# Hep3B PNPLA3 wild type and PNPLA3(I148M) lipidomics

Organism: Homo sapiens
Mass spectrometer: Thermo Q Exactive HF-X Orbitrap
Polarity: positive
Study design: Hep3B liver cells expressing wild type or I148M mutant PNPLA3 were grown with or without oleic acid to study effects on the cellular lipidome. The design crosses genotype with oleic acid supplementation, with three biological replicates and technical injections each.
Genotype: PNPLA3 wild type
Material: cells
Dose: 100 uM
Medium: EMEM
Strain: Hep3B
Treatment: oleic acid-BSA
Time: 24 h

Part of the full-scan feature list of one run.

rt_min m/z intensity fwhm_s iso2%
21.24 640.6030 2.6e6 6 -
21.24 1475.3695 2.0e6 4 -
21.25 1502.3879 5.1e6 6 -
21.25 909.8378 3.7e6 9 -
21.25 943.8504 1.9e6 4 -
21.25 1779.6302 1.0e6 6 -
21.27 1289.1885 7.8e6 6 46
21.27 873.7301 4.1e6 4 -
21.27 1753.6172 1.4e6 4 -
21.28 671.5736 3.6e6 4 -
21.28 994.8788 3.1e6 6 -
21.28 1237.1547 3.1e6 4 44
21.28 1013.8485 2.9e6 4 -
21.28 951.7749 1.8e6 4 -
21.28 1020.8990 1.5e6 7 -
21.28 937.8090 1.3e6 5 -
21.28 717.6133 8.8e5 14 -
21.30 1807.6899 3.9e6 4 -
21.30 1859.7205 2.5e6 4 105
21.30 257.2263 1.5e6 4 -
21.30 1912.7577 1.5e6 4 -
21.30 1833.6979 1.4e6 4 -
21.30 243.2107 1.3e6 4 -
21.30 215.1794 1.1e6 4 -
21.30 247.2419 1.0e6 4 -
21.30 287.2731 9.4e5 7 -
21.30 259.2421 8.4e5 6 -
21.30 273.2576 7.6e5 4 -
21.31 1341.2194 4.1e6 5 55
21.31 697.5896 2.0e6 4 -
21.31 1292.1963 1.3e6 4 -
21.31 391.2838 1.0e6 14 -
21.31 420.3184 8.3e5 14 -
21.31 1003.8092 7.7e5 9 -
21.31 1831.6643 7.2e5 7 -
21.31 371.3153 5.6e5 11 -
21.33 949.8186 7.6e6 5 21
21.33 916.8327 5.5e6 6 -
21.33 968.8642 3.8e6 6 -
21.33 987.8328 3.0e6 8 -
21.33 965.7954 2.0e6 5 -
21.33 850.7840 1.3e6 17 -
21.33 1885.7325 1.2e6 4 -
21.33 338.3415 1.2e6 30 -
21.33 383.3672 9.9e5 13 -
21.33 977.7939 7.5e5 10 -
21.34 1000.8902 3.3e6 5 28
21.34 645.5811 2.9e6 5 -
21.34 1038.9086 1.1e6 6 -
21.34 367.3358 9.7e5 6 -
21.34 1857.6831 7.2e5 9 -
21.34 546.2851 6.9e5 12 -
21.36 961.8177 2.8e6 8 -
21.36 1367.2331 2.2e6 7 45
21.36 1846.6843 1.4e6 4 -
21.36 383.3307 1.3e6 6 -
21.36 1059.9115 9.6e5 7 -
21.36 1037.8524 9.2e5 4 -
21.36 1884.7003 8.6e5 8 -
21.36 889.8393 8.3e5 4 -
21.36 1304.2052 5.6e5 8 -
21.36 246.2427 5.5e5 11 -
21.37 703.6261 6.2e6 231 -
21.37 890.8166 5.7e6 4 -
21.37 902.8179 4.3e6 19 -
21.37 591.5346 3.1e6 7 -
21.37 1820.6677 2.1e6 6 50
21.37 1393.2518 1.7e6 4 65
21.37 617.5501 1.7e6 6 -
21.37 589.5558 1.5e6 5 -
21.37 600.4680 9.8e5 16 -
21.37 739.5755 8.9e5 9 -
21.37 1567.4353 8.2e5 6 78
21.37 256.2632 7.9e5 14 -
21.37 504.0407 5.9e5 13 -
21.37 229.9589 5.3e5 4 -
21.37 229.9647 5.0e5 4 -
21.38 974.8738 6.8e6 6 24
21.38 723.6018 5.9e6 19 18
21.38 862.8222 5.8e6 5 19
21.38 939.7777 5.5e6 6 27
21.38 1619.4642 2.0e6 4 43
21.38 1419.2659 1.3e6 4 97
21.38 851.7888 9.5e5 9 -
21.38 537.5353 7.7e5 11 -
21.38 615.4872 6.2e5 9 -
21.38 285.2423 6.2e5 11 -
21.38 229.7143 5.6e5 5 -
21.40 619.5659 6.1e6 6 12
21.40 1794.6525 2.1e6 5 30
21.40 942.8481 1.7e6 5 -
21.40 496.4208 1.2e6 7 -
21.40 644.4941 1.1e6 13 -
21.40 1593.4479 1.1e6 5 -
21.40 234.0972 1.0e6 12 -
21.40 743.6782 7.4e5 12 -
21.40 688.5208 6.5e5 12 -
21.40 394.3525 6.2e5 13 -
21.40 928.0609 5.8e5 4 -
21.40 1091.9431 5.7e5 4 -
21.40 911.7483 5.4e5 6 -
21.41 948.8585 5.9e6 5 22
21.41 760.6723 1.4e6 15 -
21.41 707.6063 1.2e6 17 -
21.41 1005.8575 8.9e5 11 -
21.41 848.7705 8.9e5 11 -
21.41 786.5999 8.4e5 11 -
21.41 865.8042 7.3e5 5 -
21.41 659.5133 5.8e5 5 -
21.43 1060.9266 4.2e6 6 41
21.43 996.8952 4.1e6 9 -
21.43 913.7623 3.9e6 5 18
21.43 593.5501 3.4e6 5 -
21.43 876.8018 3.4e6 18 -
21.43 526.4314 1.6e6 228 -
21.43 563.5395 1.4e6 7 -
21.43 760.5835 1.3e6 15 -
21.43 1767.6332 1.3e6 4 83
21.43 1039.8640 8.6e5 8 44
21.44 836.8061 2.4e6 5 -
21.44 1064.9221 8.7e5 7 -
21.44 1329.2205 6.3e5 7 -
21.46 871.7732 3.8e6 4 -
21.46 565.5188 1.3e6 9 -
21.46 271.1515 1.2e6 8 -
21.46 874.7841 1.1e6 15 -
21.46 887.7482 1.0e6 6 -
21.46 1022.9105 9.9e5 4 -
21.46 381.3513 9.4e5 4 -
21.46 680.6368 6.3e5 7 -
21.46 1356.2377 5.5e5 4 -
21.46 1303.2025 5.1e5 4 -
21.47 1291.2035 5.9e6 4 -
21.47 654.6184 2.5e6 3 -
21.47 877.8055 2.0e6 18 -
21.47 980.8646 1.9e6 4 -
21.47 1317.2193 1.1e6 4 -
21.49 1381.2506 6.2e6 4 59
21.49 749.6209 4.3e6 5 -
21.49 313.1433 1.0e6 17 -
21.50 989.8487 2.9e6 5 -
21.50 666.6003 2.1e6 20 -
21.50 1040.9214 1.3e6 4 -
21.50 384.3257 1.3e6 25 -
21.50 287.2732 6.8e5 4 -
21.52 979.8090 7.1e6 6 39
21.52 950.2657 5.6e6 5 -
21.52 967.6115 5.4e6 5 -
21.52 959.9749 4.5e6 5 -
21.52 999.9084 4.4e6 5 -
21.52 951.2537 3.5e6 5 -
21.52 968.6316 3.5e6 5 -
21.52 1925.7389 3.3e6 5 77
21.52 998.9047 2.5e6 12 -
21.52 726.6911 9.6e5 15 -
21.53 1000.9256 5.1e6 5 -
21.53 1904.6835 2.6e6 4 -
21.53 239.7149 2.4e6 5 -
21.53 239.7225 2.2e6 6 -
21.53 942.8575 1.8e6 3 -
21.53 239.9660 1.7e6 5 -
21.53 211.1883 1.1e6 4 -
21.53 302.7917 1.1e6 15 -
21.55 1659.4958 6.4e6 5 75
21.55 1878.6751 2.3e6 5 77
21.55 208.2978 1.3e6 5 -
21.55 239.9731 1.3e6 5 -
21.55 703.6540 1.2e6 16 -
21.55 352.2457 1.0e6 28 -
21.56 214.4498 2.9e6 13 -
21.56 932.3451 1.6e6 4 -
21.56 205.4072 1.3e6 4 -
21.56 282.2790 1.2e6 27 -
21.56 639.5821 8.6e5 26 -
21.56 575.5027 8.6e5 8 -
21.56 628.4995 8.5e5 64 -
21.58 770.6814 5.8e6 5 -
21.58 975.9142 3.0e6 7 -
21.58 1853.6524 2.9e6 4 -
21.58 214.4465 2.5e6 9 -
21.58 915.8360 2.1e6 6 -
21.58 233.2114 1.5e6 7 -
21.58 233.2184 1.5e6 6 -
21.58 233.4624 1.2e6 6 -
21.58 549.4877 1.1e6 6 -
21.58 246.1012 8.5e5 20 -
21.59 953.7934 6.9e6 6 27
21.59 924.5928 3.5e6 6 -
21.59 941.2465 3.4e6 6 -
21.59 942.2640 2.4e6 6 -
21.59 925.5814 2.2e6 6 -
21.59 614.4834 1.9e6 70 -
21.59 658.5103 1.3e6 227 -
21.59 584.4734 1.1e6 224 -
21.59 540.4472 1.0e6 41 -
21.61 956.8639 5.2e6 4 -
21.61 684.6114 2.3e6 36 -
21.61 1013.9200 1.8e6 7 -
21.61 702.5354 1.5e6 12 -
21.61 1048.9398 9.7e5 4 -
